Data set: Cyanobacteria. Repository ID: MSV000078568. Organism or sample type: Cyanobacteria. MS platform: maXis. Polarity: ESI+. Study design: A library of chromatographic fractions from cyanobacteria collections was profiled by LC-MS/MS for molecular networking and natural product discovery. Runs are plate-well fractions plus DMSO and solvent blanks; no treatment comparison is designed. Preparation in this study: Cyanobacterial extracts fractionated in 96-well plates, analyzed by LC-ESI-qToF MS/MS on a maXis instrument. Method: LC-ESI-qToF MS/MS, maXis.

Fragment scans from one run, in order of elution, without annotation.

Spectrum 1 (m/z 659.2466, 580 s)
(483.207 330),(537.227 617),(538.231 313),(540.219 467),(599.263 999),(600.271 797),(627.257 587),(628.265 412),(641.267 317),(655.296 296)

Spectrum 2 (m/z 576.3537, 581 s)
(144.079 555),(147.115 641),(158.965 641),(298.167 691),(353.232 543),(442.865 617),(573.432 999),(574.329 629),(574.419 975),(574.837 567)

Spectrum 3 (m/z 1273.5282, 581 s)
(226.953 33),(559.280 49),(619.288 184),(620.292 59),(621.303 34),(637.301 999),(638.303 459),(639.307 118),(640.313 33),(659.286 64)

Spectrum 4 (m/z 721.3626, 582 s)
(206.220 339),(362.070 327),(425.098 415),(426.100 374),(427.120 327),(443.107 999),(444.110 537),(552.498 333),(718.823 467),(719.485 362)

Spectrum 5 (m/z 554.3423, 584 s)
(133.088 999),(186.137 791),(265.161 662),(272.191 610),(417.239 779),(486.475 649),(524.283 623),(535.585 636),(551.362 973),(552.362 674)

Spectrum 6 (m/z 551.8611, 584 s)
(113.132 687),(129.987 656),(276.155 999),(298.109 718),(300.153 843),(362.930 953),(477.257 749),(523.485 906),(543.879 718),(548.554 780)

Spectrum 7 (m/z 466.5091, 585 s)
(196.922 999),(230.273 962),(242.288 814),(278.186 944),(331.976 852),(373.215 888),(385.233 869),(395.290 944),(405.268 907),(448.327 833)

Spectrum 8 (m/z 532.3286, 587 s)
(97.100 772),(183.109 727),(318.795 757),(330.245 817),(352.078 787),(486.721 742),(521.360 787),(529.370 742),(529.885 923),(530.531 999)

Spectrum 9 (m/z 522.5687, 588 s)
(125.135 542),(185.129 590),(223.145 514),(232.141 542),(270.315 866),(320.867 799),(388.852 780),(491.740 523),(520.582 999),(520.808 552)

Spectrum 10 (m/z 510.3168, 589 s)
(185.134 121),(271.152 106),(445.357 123),(499.849 133),(500.357 111),(507.319 211),(507.807 184),(507.874 119),(508.324 131),(508.550 999)

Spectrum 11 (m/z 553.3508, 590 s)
(170.016 370),(301.220 387),(319.193 431),(420.894 379),(476.058 336),(487.059 353),(506.554 336),(550.614 431),(551.356 999),(551.652 448)

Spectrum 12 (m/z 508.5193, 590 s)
(159.015 736),(188.117 763),(254.134 631),(256.260 657),(262.137 947),(276.163 723),(278.180 710),(284.291 841),(475.746 736),(505.332 999)

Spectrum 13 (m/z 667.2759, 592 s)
(465.230 428),(503.240 820),(521.290 587),(522.304 462),(549.286 594),(550.291 550),(566.289 999),(567.294 580),(575.265 864),(593.276 672)

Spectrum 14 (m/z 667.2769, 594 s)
(422.244 299),(465.222 473),(503.243 732),(521.287 407),(522.295 332),(549.286 632),(550.292 379),(566.290 999),(575.270 447),(649.305 313)

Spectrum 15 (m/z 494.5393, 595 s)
(156.954 509),(226.954 759),(270.319 580),(288.932 559),(308.898 490),(357.889 479),(363.791 999),(429.294 599),(492.291 569),(492.548 629)

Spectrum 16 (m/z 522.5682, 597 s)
(231.195 647),(242.236 718),(320.865 957),(359.401 746),(385.194 662),(430.757 872),(476.331 689),(505.398 858),(520.545 999),(520.581 858)

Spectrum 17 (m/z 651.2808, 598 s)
(422.247 415),(500.209 353),(503.245 673),(549.285 645),(550.291 363),(559.269 999),(577.273 598),(587.264 429),(633.299 396),(634.309 447)

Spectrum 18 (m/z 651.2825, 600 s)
(460.222 198),(559.273 999),(560.275 390),(561.283 228),(578.289 187),(579.296 194),(587.266 248),(588.279 223),(633.304 477),(634.309 224)

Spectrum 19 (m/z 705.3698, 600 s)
(158.965 384),(226.954 909),(271.073 204),(362.933 192),(377.078 380),(409.102 407),(427.113 999),(428.112 286),(430.912 431),(498.903 219)

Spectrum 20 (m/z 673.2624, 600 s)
(184.892 441),(394.097 364),(472.901 395),(587.318 418),(599.260 999),(601.282 542),(628.248 380),(633.311 411),(655.288 449),(669.473 364)

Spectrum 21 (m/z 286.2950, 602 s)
(95.085 268),(216.928 186),(239.148 209),(241.147 182),(243.881 200),(251.125 204),(268.301 214),(284.257 241),(284.294 999),(284.336 204)

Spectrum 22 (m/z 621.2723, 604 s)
(447.210 359),(461.236 494),(473.248 533),(488.087 320),(561.285 999),(562.296 561),(563.286 393),(587.398 314),(593.291 415),(616.340 303)

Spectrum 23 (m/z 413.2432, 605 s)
(186.137 263),(209.128 274),(341.280 508),(360.314 263),(362.774 274),(371.166 251),(395.354 234),(410.463 999),(411.341 234),(411.467 428)

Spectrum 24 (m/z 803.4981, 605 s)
(189.020 24),(301.141 101),(302.145 24),(413.267 999),(414.269 282),(415.271 49)

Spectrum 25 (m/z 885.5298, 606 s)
(128.954 30),(226.952 54),(410.470 35),(413.264 310),(414.272 40),(494.565 96),(495.299 999),(495.567 87),(496.302 340),(498.310 41)

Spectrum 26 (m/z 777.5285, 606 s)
(184.077 584),(226.955 999),(365.079 675),(386.097 687),(386.242 597),(413.266 662),(414.280 740),(466.157 713),(481.143 804),(637.246 713)

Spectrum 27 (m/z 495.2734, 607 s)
(158.965 176),(226.952 999),(270.321 105),(288.924 141),(294.948 120),(362.922 232),(413.260 147),(414.264 118),(491.889 116),(493.543 116)

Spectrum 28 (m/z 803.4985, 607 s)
(171.003 31),(189.019 27),(301.141 118),(302.146 34),(413.266 999),(414.270 305),(415.276 65)

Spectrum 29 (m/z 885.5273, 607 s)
(226.951 62),(410.476 56),(413.267 388),(414.272 107),(494.566 415),(495.300 999),(495.565 72),(496.304 171),(497.310 72),(565.113 53)

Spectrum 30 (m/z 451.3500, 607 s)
(168.047 100),(189.021 146),(212.234 95),(245.125 151),(314.831 95),(319.936 90),(387.240 92),(413.266 999),(414.266 312),(448.213 105)

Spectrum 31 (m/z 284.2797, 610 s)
(98.859 639),(127.155 655),(139.114 639),(141.182 999),(144.049 672),(219.226 803),(223.957 672),(267.298 754),(277.911 819),(282.285 754)

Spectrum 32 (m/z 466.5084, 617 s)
(225.070 412),(226.961 307),(252.876 314),(270.333 287),(283.225 314),(285.968 287),(298.346 307),(399.051 356),(427.280 999),(429.268 287)

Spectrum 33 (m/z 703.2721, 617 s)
(158.964 298),(226.953 999),(430.915 437),(587.267 323),(588.261 298),(593.311 253),(615.290 777),(616.297 390),(658.272 223),(701.294 331)

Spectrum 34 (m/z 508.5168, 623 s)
(138.066 369),(213.232 393),(226.958 598),(242.290 426),(256.263 999),(257.259 737),(284.294 549),(340.366 393),(437.233 360),(442.312 410)

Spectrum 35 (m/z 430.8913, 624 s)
(158.964 146),(213.128 57),(221.136 60),(226.952 999),(227.955 125),(362.932 132),(365.147 57),(429.169 82),(429.317 75),(429.365 77)

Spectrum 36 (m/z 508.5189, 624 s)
(169.088 437),(226.948 731),(256.262 999),(256.305 446),(284.289 392),(298.855 535),(302.208 455),(302.970 428),(338.330 428),(438.804 446)

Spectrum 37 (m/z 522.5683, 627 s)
(184.890 999),(226.955 321),(248.052 335),(252.880 335),(270.318 440),(320.864 587),(412.201 307),(442.300 300),(456.837 349),(520.580 831)

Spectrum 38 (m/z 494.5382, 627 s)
(226.950 900),(242.290 647),(271.256 619),(277.175 760),(318.780 577),(357.145 619),(427.299 549),(428.237 563),(492.295 929),(492.549 999)

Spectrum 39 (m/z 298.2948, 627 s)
(58.067 687),(107.964 671),(125.132 859),(135.052 546),(158.932 625),(170.956 640),(177.070 546),(184.889 671),(258.277 999)

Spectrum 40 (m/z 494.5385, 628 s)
(158.967 286),(218.919 120),(226.952 999),(226.990 117),(311.229 133),(319.214 126),(362.924 202),(430.923 151),(458.225 128),(492.546 297)

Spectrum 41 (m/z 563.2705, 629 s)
(362.927 341),(433.224 357),(435.257 512),(447.215 796),(461.232 518),(462.239 464),(534.261 374),(535.299 999),(536.309 360),(561.399 372)

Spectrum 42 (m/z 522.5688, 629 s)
(181.161 500),(184.893 754),(252.874 460),(270.316 999),(303.136 490),(321.861 636),(330.846 431),(388.851 597),(494.930 578),(520.579 764)

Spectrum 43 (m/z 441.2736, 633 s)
(238.911 229),(299.165 193),(306.883 249),(362.340 193),(399.265 193),(406.210 217),(438.238 201),(438.499 999),(439.338 225),(439.504 375)

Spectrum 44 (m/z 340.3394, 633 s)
(170.148 294),(250.060 445),(338.343 999)

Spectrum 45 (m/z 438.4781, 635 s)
(167.101 571),(239.142 650),(281.128 650),(321.094 619),(327.232 682),(371.165 777),(374.158 999),(403.227 777),(406.222 619),(413.834 777)

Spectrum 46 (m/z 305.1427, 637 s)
(97.993 753),(113.058 999),(204.960 964),(235.131 929),(240.005 823),(256.994 753),(301.072 823),(302.088 753),(303.092 823),(303.142 841)

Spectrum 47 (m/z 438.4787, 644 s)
(169.078 475),(185.891 941),(214.248 427),(252.873 388),(253.877 572),(315.168 436),(344.801 436),(359.145 407),(371.160 999),(435.318 679)

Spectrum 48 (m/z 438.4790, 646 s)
(118.996 533),(206.023 511),(242.284 932),(254.880 522),(283.959 488),(370.227 511),(371.162 999),(423.371 577),(435.247 566),(436.506 544)

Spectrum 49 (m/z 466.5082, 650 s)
(226.953 999),(265.963 387),(273.240 261),(275.171 246),(332.005 281),(427.291 587),(463.281 316),(463.774 638),(464.239 246),(464.273 296)

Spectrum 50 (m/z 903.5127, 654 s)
(226.951 918),(362.924 390),(503.243 375),(538.258 372),(565.243 524),(566.235 331),(625.269 481),(626.269 406),(634.878 353),(901.548 999)

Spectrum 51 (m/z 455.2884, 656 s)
(215.108 881),(226.952 728),(228.121 999),(239.848 779),(315.150 864),(319.085 796),(412.346 762),(413.264 796),(430.365 779),(452.291 745)

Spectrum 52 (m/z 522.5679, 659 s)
(184.893 588),(264.267 532),(270.313 843),(430.906 588),(455.313 999),(513.889 588),(519.853 599),(520.338 599),(520.577 854),(520.788 610)

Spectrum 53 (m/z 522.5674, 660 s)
(184.896 338),(270.315 668),(320.864 381),(380.430 323),(455.316 999),(456.309 316),(456.841 359),(457.140 316),(505.414 388),(520.482 345)

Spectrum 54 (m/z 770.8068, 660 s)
(123.944 120),(158.964 209),(226.952 999),(362.931 213),(430.916 397),(498.899 196),(566.893 397),(626.129 124),(634.882 265),(702.861 149)

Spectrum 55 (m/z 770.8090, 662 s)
(226.953 999),(294.937 131),(337.105 105),(362.926 147),(430.922 248),(441.294 98),(498.903 335),(566.900 133),(634.891 170),(702.866 138)

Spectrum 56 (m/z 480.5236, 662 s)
(151.067 693),(164.914 709),(187.229 887),(226.954 805),(229.285 967),(242.287 677),(256.267 709),(426.421 677),(441.301 999),(478.290 709)

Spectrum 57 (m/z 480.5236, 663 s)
(116.057 587),(147.122 600),(226.953 862),(248.207 549),(252.882 675),(310.264 549),(320.866 725),(441.301 999),(443.313 612),(478.538 750)

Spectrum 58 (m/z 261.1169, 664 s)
(90.971 489),(129.065 437),(175.999 458),(179.022 551),(179.072 437),(195.024 500),(220.092 489),(259.077 999),(259.114 603),(259.281 645)

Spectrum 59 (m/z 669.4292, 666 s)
(158.982 252),(226.950 999),(272.703 272),(311.294 257),(362.926 565),(378.009 257),(500.908 409),(605.414 257),(667.435 257),(667.466 272)

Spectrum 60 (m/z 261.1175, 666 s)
(93.069 999),(189.988 771),(219.096 824),(234.139 649),(247.176 683),(259.033 912),(259.171 701)
